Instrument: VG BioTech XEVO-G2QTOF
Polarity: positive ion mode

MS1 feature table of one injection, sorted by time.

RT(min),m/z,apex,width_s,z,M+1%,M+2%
3.61,419.165,5.9e2,1,1,25,-
3.62,225.144,6.5e2,1,-,-,-
3.62,173.062,4.5e2,1,-,-,-
3.62,803.209,4.8e2,3,-,-,-
3.62,625.170,4.0e2,1,-,-,-
3.62,225.152,8.5e2,1,-,-,-
3.62,725.252,5.2e2,1,-,-,-
3.62,409.123,3.9e2,1,-,-,-
3.63,402.163,6.4e2,1,-,-,-
3.63,110.018,4.3e2,1,-,-,-
3.64,223.131,7.2e2,3,-,-,-
3.64,627.156,5.3e2,1,-,-,-
3.64,624.283,4.7e2,1,-,-,-
3.64,667.235,6.1e2,1,-,-,-
3.64,130.966,4.4e2,4,-,-,-
3.64,402.171,3.7e2,1,-,-,-
3.64,129.127,3.8e2,2,-,-,-
3.64,212.117,8.4e2,3,-,-,-
3.64,648.223,4.3e2,2,-,-,-
3.64,373.057,4.2e2,0,-,-,-
3.67,171.021,4.6e2,2,-,-,-
3.67,625.288,4.0e2,2,-,-,-
3.67,451.125,9.5e2,3,-,-,-
3.67,181.087,5.9e2,2,-,-,-
3.67,373.068,1.0e3,2,-,-,-
3.67,933.246,5.6e2,2,-,-,-
3.67,307.130,4.5e2,1,-,-,-
3.67,449.108,5.3e2,4,-,-,-
3.68,451.137,4.2e2,2,-,-,-
3.68,208.142,3.7e2,1,-,-,-
3.68,289.070,9.1e2,2,-,-,-
3.68,369.120,8.4e2,2,-,-,-
3.68,648.212,6.0e2,3,1,25,-
3.68,932.258,6.8e2,3,-,-,-
3.68,161.132,4.0e2,3,-,-,-
3.68,393.071,3.8e2,1,-,-,-
3.68,637.246,5.6e2,1,-,-,-
3.68,289.086,3.6e2,1,-,-,-
3.68,451.118,7.7e2,1,-,-,-
3.68,463.094,5.0e2,1,-,-,-
3.69,665.208,8.1e2,4,-,-,-
3.69,289.074,6.7e2,1,-,-,-
3.69,477.221,4.1e2,4,-,-,-
3.69,613.167,3.7e2,1,-,-,-
3.69,665.188,3.6e2,1,-,-,-
3.69,932.241,1.0e3,2,-,-,-
3.69,666.218,7.7e2,1,-,-,-
3.69,355.105,6.4e2,2,-,-,-
3.69,463.085,5.1e2,2,-,-,-
3.69,637.257,3.7e2,1,-,-,-
3.69,449.118,3.6e2,2,-,-,-
3.69,208.140,7.0e2,3,-,-,-
3.69,178.057,4.8e2,2,-,-,-
3.69,434.196,4.6e2,1,-,-,-
3.70,225.149,1.0e3,3,-,-,-
3.70,625.160,7.1e2,3,-,-,-
3.70,373.063,5.6e2,1,-,-,-
3.70,212.119,3.9e2,2,-,-,-
3.70,624.282,8.0e2,2,-,-,-
3.70,375.155,5.0e2,1,-,-,-
3.70,537.211,5.0e2,1,-,-,-
3.70,183.137,4.0e2,3,-,-,-
3.71,666.224,3.7e2,1,-,-,-
3.71,463.094,3.7e2,1,-,-,-
3.71,515.227,4.4e2,2,-,-,-
3.71,147.117,4.0e2,1,-,-,-
3.71,387.194,1.0e3,1,-,-,-
3.71,917.229,7.7e2,1,-,-,-
3.72,932.247,7.4e2,1,-,-,-
3.72,519.198,6.8e2,3,-,-,-
3.72,537.205,5.1e2,1,1,46,-
3.72,355.098,3.7e2,2,-,-,-
3.72,425.167,5.1e2,1,-,-,-
3.72,375.150,4.1e2,2,-,-,-
3.72,432.255,8.1e2,2,-,-,-
3.72,624.293,4.6e2,2,-,-,-
3.72,369.191,3.8e2,2,-,-,-
3.72,492.193,3.7e2,0,-,-,-
3.72,933.238,4.6e2,1,-,-,-
3.72,227.163,4.4e2,3,-,-,-
3.72,519.186,4.1e2,2,1,41,-
3.73,918.251,8.0e2,4,-,-,-
3.73,638.251,4.9e2,1,-,-,-
3.73,147.115,4.3e2,1,-,-,-
3.73,393.073,4.4e2,1,-,-,-
3.73,689.231,4.1e2,1,-,-,-
3.73,537.209,5.1e2,1,-,-,-
3.73,149.096,3.6e2,3,-,-,-
3.73,630.195,3.6e2,1,-,-,-
3.73,725.248,3.6e2,1,-,-,-
3.73,163.038,1.0e3,9,-,-,-
3.73,624.276,5.7e2,2,-,-,-
3.73,375.161,3.8e2,1,-,-,-
3.74,933.263,1.0e3,3,1,60,23
3.74,373.070,9.1e2,2,1,17,41
3.74,432.260,7.7e2,0,-,-,-
3.74,225.143,5.9e2,2,-,-,-
3.74,242.176,1.0e3,1,-,-,-
3.74,549.247,6.6e2,1,-,-,-
3.74,932.253,5.1e2,1,-,-,-
3.74,223.131,4.2e2,3,-,-,-
3.74,705.232,8.5e2,2,-,-,-
3.74,265.112,4.0e2,1,-,-,-
3.74,630.213,4.4e2,1,1,43,-
3.74,466.100,4.3e2,2,-,-,-
3.74,227.166,4.2e2,1,-,-,-
3.75,401.154,6.0e2,1,-,-,-
3.75,918.230,7.3e2,1,-,-,-
3.75,549.255,7.1e2,3,-,-,-
3.75,225.147,6.5e2,1,-,-,-
3.75,638.255,4.5e2,2,-,-,-
3.75,391.073,7.6e2,2,-,-,-
3.75,210.154,6.5e2,1,-,-,-
3.75,624.286,4.3e2,1,-,-,-
3.75,242.172,3.6e2,0,-,-,-
3.76,613.168,9.4e2,3,-,-,-
3.76,705.228,6.4e2,1,1,29,-
3.76,205.085,4.2e2,1,-,-,-
3.76,110.020,4.6e2,3,-,-,-
3.76,153.090,4.4e2,2,-,-,-
3.76,387.202,7.5e2,1,-,-,-
3.76,355.103,4.6e2,3,-,-,-
3.77,191.142,7.1e2,2,-,-,-
3.77,147.115,4.1e2,2,-,-,-
3.77,210.151,5.5e2,1,-,-,-
3.77,149.095,3.6e2,3,-,-,-
3.77,387.196,6.7e2,1,-,-,-
3.77,517.129,9.1e2,2,-,-,-
3.77,161.132,4.1e2,2,-,-,-
3.78,433.146,9.1e2,3,-,-,-
3.78,181.082,4.4e2,1,-,-,-
3.78,211.130,3.8e2,2,-,-,-
3.78,107.085,7.9e2,3,1,14,-
3.78,124.112,4.7e2,2,-,-,-
3.78,933.287,3.7e2,1,-,-,-
3.78,339.104,7.8e2,3,-,-,-
3.78,179.067,4.1e2,1,-,-,-
3.78,148.047,9.0e2,2,-,-,-
3.78,165.054,4.5e2,3,-,-,-
3.79,387.196,8.0e2,0,-,-,-
3.79,315.134,4.2e2,1,-,-,-
3.79,517.122,4.0e2,1,-,-,-
3.79,523.191,8.0e2,5,-,-,-
3.79,412.216,6.0e2,1,1,29,-
3.79,169.978,3.6e2,2,-,-,-
3.79,377.064,4.0e2,1,-,-,-
3.79,933.277,4.5e2,2,-,-,-
3.79,181.086,3.8e2,3,-,-,-
3.80,517.139,5.8e2,1,-,-,-
3.80,517.130,5.3e2,0,-,-,-
3.80,582.326,6.7e2,1,-,-,-
3.81,482.187,1.0e3,2,-,-,-
3.81,387.197,3.7e2,1,-,-,-
3.81,135.116,3.6e2,4,-,-,-
3.81,916.240,9.8e2,2,-,-,-
3.82,664.203,7.8e2,2,-,-,-
3.82,756.413,4.2e2,2,-,-,-
3.82,679.224,4.4e2,1,-,-,-
3.82,207.065,7.4e2,4,-,-,-
3.82,679.231,5.8e2,3,-,-,-
3.82,193.158,4.2e2,2,-,-,-
3.83,679.212,4.4e2,1,-,-,-
3.83,611.154,3.9e2,1,-,-,-
3.83,665.215,3.6e2,3,-,-,-
3.83,284.131,4.0e2,1,-,-,-
3.83,151.111,9.7e2,3,1,13,-
3.83,624.279,5.3e2,1,-,-,-
3.83,130.964,4.1e2,7,-,-,-
3.84,620.243,6.3e2,1,-,-,-
3.84,359.179,5.6e2,1,-,-,-
3.85,179.142,6.9e2,1,-,-,-
3.85,571.215,5.4e2,2,1,35,-
3.85,227.116,4.1e2,2,-,-,-
3.85,432.261,8.7e2,1,-,-,-
3.85,1180.462,4.3e2,3,-,-,-
3.85,325.070,4.2e2,2,-,-,-
3.85,482.186,4.1e2,1,-,-,-
3.85,535.268,3.6e2,1,-,-,-
3.85,284.127,8.1e2,2,-,-,-
3.85,534.252,7.2e2,2,-,-,-
3.85,630.207,8.8e2,1,-,-,-
3.85,190.129,3.9e2,2,-,-,-
3.86,620.253,8.4e2,3,-,-,-
3.86,179.140,6.1e2,1,-,-,-
3.86,147.119,3.8e2,1,-,-,-
3.86,210.154,6.0e2,1,-,-,-
3.86,388.205,6.9e2,2,-,-,-
3.87,432.255,1.0e3,2,-,-,-
3.87,388.198,8.4e2,2,-,-,-
3.87,517.136,6.9e2,1,-,-,-
3.87,409.185,5.6e2,2,-,-,-
3.87,161.131,5.3e2,1,-,-,-
3.87,855.326,4.8e2,1,-,-,-
3.87,130.968,4.0e2,2,-,-,-
3.87,652.236,4.1e2,2,-,-,-
3.87,481.175,4.3e2,1,-,-,-
3.87,1181.460,3.7e2,1,-,-,-
3.88,623.278,4.0e2,1,-,-,-
3.88,110.022,3.6e2,1,-,-,-
3.88,634.233,6.4e2,1,-,-,-
